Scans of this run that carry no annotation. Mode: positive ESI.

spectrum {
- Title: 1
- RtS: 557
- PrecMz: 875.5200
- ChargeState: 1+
• [86.097]=3
• [437.275]=3
• [451.289]=5
• [534.292]=2
• [550.358]=5
• [578.313]=4
• [631.378]=3
• [633.365]=5
• [677.386]=12
• [730.448]=4
• [732.433]=3
• [776.451]=20
• [831.497]=3
• [875.521]=100
}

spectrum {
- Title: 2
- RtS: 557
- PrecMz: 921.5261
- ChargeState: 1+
• [86.097]=16
• [324.188]=5
• [349.135]=4
• [380.253]=7
• [405.288]=4
• [449.235]=4
• [451.289]=13
• [504.350]=5
• [550.357]=9
• [679.362]=8
• [723.383]=10
• [739.286]=4
• [822.460]=23
• [921.525]=100
}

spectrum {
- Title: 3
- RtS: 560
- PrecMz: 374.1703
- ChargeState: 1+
• [107.086]=3
• [136.062]=5
• [147.117]=3
• [185.117]=3
• [208.180]=4
• [264.243]=93
• [300.220]=80
• [302.217]=42
• [336.197]=43
• [338.193]=100
• [374.169]=98
}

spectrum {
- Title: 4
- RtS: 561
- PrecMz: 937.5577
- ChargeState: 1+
• [86.097]=19
• [380.252]=10
• [451.288]=15
• [534.286]=6
• [550.358]=13
• [649.428]=6
• [663.369]=8
• [677.380]=6
• [707.392]=10
• [732.459]=6
• [792.477]=6
• [806.464]=21
• [905.529]=66
• [937.558]=100
}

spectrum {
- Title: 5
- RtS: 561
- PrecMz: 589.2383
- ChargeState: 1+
• [81.070]=3
• [95.086]=3
• [97.029]=100
• [104.968]=6
• [122.979]=5
• [138.973]=4
• [164.989]=11
• [195.000]=51
• [218.999]=4
• [237.010]=43
• [255.021]=64
• [571.227]=8
• [589.238]=96
}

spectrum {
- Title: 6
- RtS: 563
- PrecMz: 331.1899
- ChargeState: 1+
• [81.071]=21
• [93.070]=17
• [95.086]=24
• [98.985]=21
• [105.034]=28
• [105.070]=21
• [107.086]=24
• [119.086]=20
• [121.102]=19
• [133.101]=19
• [145.102]=17
• [151.075]=22
• [313.180]=31
• [331.189]=100
}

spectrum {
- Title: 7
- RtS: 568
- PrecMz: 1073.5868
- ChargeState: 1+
• [86.097]=15
• [169.133]=12
• [179.082]=4
• [181.097]=3
• [185.165]=3
• [186.076]=4
• [197.128]=13
• [207.077]=8
• [209.128]=3
• [214.070]=3
• [279.098]=11
• [297.108]=100
• [310.212]=12
• [410.192]=35
}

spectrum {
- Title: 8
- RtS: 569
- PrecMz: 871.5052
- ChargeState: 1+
• [86.097]=55
• [201.043]=9
• [209.092]=8
• [217.073]=9
• [227.058]=100
• [245.069]=16
• [322.177]=7
• [340.143]=55
• [358.153]=55
• [443.238]=7
• [471.237]=56
• [584.319]=14
• [673.348]=6
• [772.418]=9
}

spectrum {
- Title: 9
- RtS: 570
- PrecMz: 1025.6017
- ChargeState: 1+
• [86.097]=100
• [185.128]=6
• [199.180]=7
• [227.175]=6
• [270.123]=17
• [353.160]=9
• [371.171]=28
• [381.155]=29
• [399.166]=25
• [466.245]=8
• [484.255]=8
• [494.239]=25
• [512.250]=42
• [625.334]=24
}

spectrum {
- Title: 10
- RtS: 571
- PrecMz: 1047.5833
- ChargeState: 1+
• [338.205]=7
• [380.252]=7
• [393.154]=7
• [451.289]=14
• [550.359]=8
• [575.299]=7
• [649.428]=6
• [732.407]=6
• [734.387]=7
• [778.410]=6
• [805.419]=8
• [849.445]=10
• [948.514]=21
• [1047.585]=100
}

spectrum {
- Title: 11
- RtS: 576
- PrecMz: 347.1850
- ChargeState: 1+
• [81.071]=60
• [93.070]=49
• [95.086]=85
• [105.070]=41
• [107.086]=60
• [109.065]=39
• [109.102]=64
• [119.086]=54
• [121.101]=65
• [133.101]=45
• [145.101]=52
• [157.101]=38
• [329.174]=40
• [347.183]=100
}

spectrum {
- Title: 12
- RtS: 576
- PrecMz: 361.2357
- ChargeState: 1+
• [81.071]=13
• [93.070]=13
• [95.086]=17
• [107.086]=17
• [109.065]=11
• [109.102]=13
• [119.086]=21
• [121.101]=14
• [133.101]=12
• [145.101]=12
• [157.101]=11
• [159.117]=11
• [329.173]=10
• [361.235]=100
}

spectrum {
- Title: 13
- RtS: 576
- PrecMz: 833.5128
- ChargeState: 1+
• [86.097]=22
• [161.071]=5
• [171.113]=5
• [179.082]=12
• [185.129]=4
• [189.066]=100
• [207.077]=14
• [227.176]=6
• [274.154]=4
• [302.150]=75
• [320.160]=37
• [433.245]=46
• [546.327]=12
• [617.366]=7
}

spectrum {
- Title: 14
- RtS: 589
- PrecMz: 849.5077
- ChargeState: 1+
• [86.097]=64
• [143.118]=9
• [179.045]=14
• [185.128]=7
• [195.077]=7
• [205.061]=100
• [217.155]=6
• [223.071]=39
• [227.175]=9
• [318.145]=72
• [336.155]=53
• [449.239]=64
• [562.323]=17
• [633.359]=11
}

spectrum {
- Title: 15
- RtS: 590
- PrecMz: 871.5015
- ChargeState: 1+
• [86.097]=68
• [185.129]=8
• [201.041]=7
• [217.074]=14
• [227.058]=100
• [227.175]=5
• [245.068]=22
• [312.149]=8
• [330.159]=7
• [340.142]=55
• [358.153]=75
• [471.238]=65
• [584.319]=17
• [655.354]=12
}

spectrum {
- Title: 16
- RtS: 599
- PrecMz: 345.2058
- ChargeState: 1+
• [81.070]=35
• [93.070]=42
• [95.086]=29
• [105.070]=30
• [107.086]=36
• [109.102]=27
• [119.086]=31
• [121.101]=29
• [133.101]=38
• [145.101]=27
• [159.117]=28
• [243.175]=26
• [285.185]=31
• [345.204]=100
}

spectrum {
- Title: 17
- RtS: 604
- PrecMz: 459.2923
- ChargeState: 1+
• [81.071]=24
• [93.070]=20
• [95.086]=27
• [105.070]=18
• [107.086]=28
• [109.065]=15
• [109.102]=23
• [119.086]=22
• [121.101]=22
• [123.117]=14
• [133.101]=27
• [145.101]=22
• [159.117]=17
• [459.295]=100
}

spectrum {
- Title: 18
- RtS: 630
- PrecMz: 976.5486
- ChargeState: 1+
• [125.096]=17
• [150.091]=5
• [153.102]=3
• [168.102]=5
• [178.086]=3
• [181.097]=31
• [196.097]=100
• [219.113]=5
• [247.108]=10
• [264.134]=8
• [279.134]=24
• [376.186]=8
• [459.224]=8
}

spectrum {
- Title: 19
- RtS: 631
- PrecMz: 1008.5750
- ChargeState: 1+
• [125.096]=9
• [169.134]=5
• [181.097]=25
• [196.097]=100
• [219.112]=13
• [247.108]=25
• [264.135]=9
• [279.134]=24
• [298.156]=6
• [316.165]=9
• [344.160]=22
• [376.188]=4
• [408.214]=12
• [491.249]=9
}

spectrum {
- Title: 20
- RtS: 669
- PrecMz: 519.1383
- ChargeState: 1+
• [91.058]=20
• [149.045]=21
• [167.055]=31
• [221.084]=3
• [223.063]=4
• [225.042]=5
• [239.095]=8
• [281.051]=13
• [283.030]=11
• [299.062]=100
• [344.977]=20
• [359.028]=10
• [415.036]=8
}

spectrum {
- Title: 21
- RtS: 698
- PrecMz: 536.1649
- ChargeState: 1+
• [91.058]=13
• [149.045]=21
• [167.055]=27
• [221.085]=4
• [223.064]=4
• [225.043]=6
• [239.095]=8
• [281.051]=15
• [283.030]=8
• [299.062]=100
• [344.976]=17
• [359.028]=8
• [415.037]=13
• [503.108]=4
}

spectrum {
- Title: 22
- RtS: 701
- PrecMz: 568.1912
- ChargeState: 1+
• [91.058]=44
• [149.045]=12
• [167.055]=19
• [223.063]=30
• [225.043]=21
• [237.079]=85
• [281.051]=13
• [285.009]=37
• [299.061]=100
• [344.976]=11
• [355.070]=62
• [359.028]=12
• [371.101]=17
• [415.037]=9
}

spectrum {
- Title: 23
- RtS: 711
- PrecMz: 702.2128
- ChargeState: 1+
• [91.058]=91
• [149.045]=17
• [167.055]=26
• [223.063]=49
• [225.043]=38
• [268.978]=19
• [285.009]=66
• [299.061]=77
• [303.020]=12
• [355.070]=100
• [359.028]=73
• [371.101]=26
• [373.080]=13
• [429.088]=30
}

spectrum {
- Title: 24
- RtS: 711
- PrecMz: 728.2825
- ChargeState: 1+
• [91.058]=77
• [223.064]=69
• [225.043]=41
• [227.022]=49
• [268.977]=23
• [283.031]=28
• [285.010]=52
• [299.061]=63
• [323.152]=21
• [355.070]=100
• [359.029]=37
• [371.101]=22
• [397.169]=26
• [453.179]=99
}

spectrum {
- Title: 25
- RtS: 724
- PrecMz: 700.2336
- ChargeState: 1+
• [91.058]=81
• [149.045]=11
• [167.055]=15
• [223.064]=25
• [225.043]=27
• [268.978]=18
• [281.050]=12
• [285.010]=69
• [299.061]=85
• [303.019]=11
• [355.070]=100
• [359.028]=48
• [371.101]=23
• [429.089]=15
}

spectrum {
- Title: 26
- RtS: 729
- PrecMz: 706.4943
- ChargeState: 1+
• [91.058]=4
• [327.079]=8
• [359.067]=3
• [383.141]=24
• [439.203]=44
• [495.266]=100
• [551.328]=67
• [607.391]=69
• [663.453]=40
}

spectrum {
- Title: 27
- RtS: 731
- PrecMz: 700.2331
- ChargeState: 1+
• [91.058]=71
• [167.055]=14
• [223.063]=25
• [225.043]=25
• [268.978]=17
• [281.051]=11
• [285.009]=60
• [299.061]=72
• [303.020]=10
• [355.070]=100
• [359.028]=50
• [371.101]=24
• [373.080]=13
• [429.088]=18
}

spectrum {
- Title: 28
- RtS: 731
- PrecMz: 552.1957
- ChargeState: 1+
• [91.058]=79
• [221.084]=13
• [223.063]=55
• [225.043]=53
• [227.022]=12
• [239.095]=33
• [268.978]=18
• [285.009]=67
• [299.061]=85
• [303.020]=12
• [355.070]=100
• [359.028]=31
• [371.101]=23
• [373.080]=15
}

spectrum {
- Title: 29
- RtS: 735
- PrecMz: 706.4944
• [91.058]=14
• [287.008]=6
• [300.063]=5
• [301.058]=7
• [327.077]=18
• [359.066]=8
• [361.026]=6
• [383.142]=34
• [439.203]=74
• [495.194]=6
• [495.266]=100
• [551.328]=56
• [607.391]=49
• [663.452]=27
}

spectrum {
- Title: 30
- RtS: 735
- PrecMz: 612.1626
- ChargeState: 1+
• [91.058]=15
• [223.064]=40
• [225.043]=36
• [227.022]=8
• [268.978]=4
• [281.051]=12
• [283.030]=8
• [285.009]=15
• [297.082]=12
• [299.062]=100
• [355.070]=53
• [371.101]=4
• [373.080]=7
}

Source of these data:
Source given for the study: environmental samples
MS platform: Q Exactive
Study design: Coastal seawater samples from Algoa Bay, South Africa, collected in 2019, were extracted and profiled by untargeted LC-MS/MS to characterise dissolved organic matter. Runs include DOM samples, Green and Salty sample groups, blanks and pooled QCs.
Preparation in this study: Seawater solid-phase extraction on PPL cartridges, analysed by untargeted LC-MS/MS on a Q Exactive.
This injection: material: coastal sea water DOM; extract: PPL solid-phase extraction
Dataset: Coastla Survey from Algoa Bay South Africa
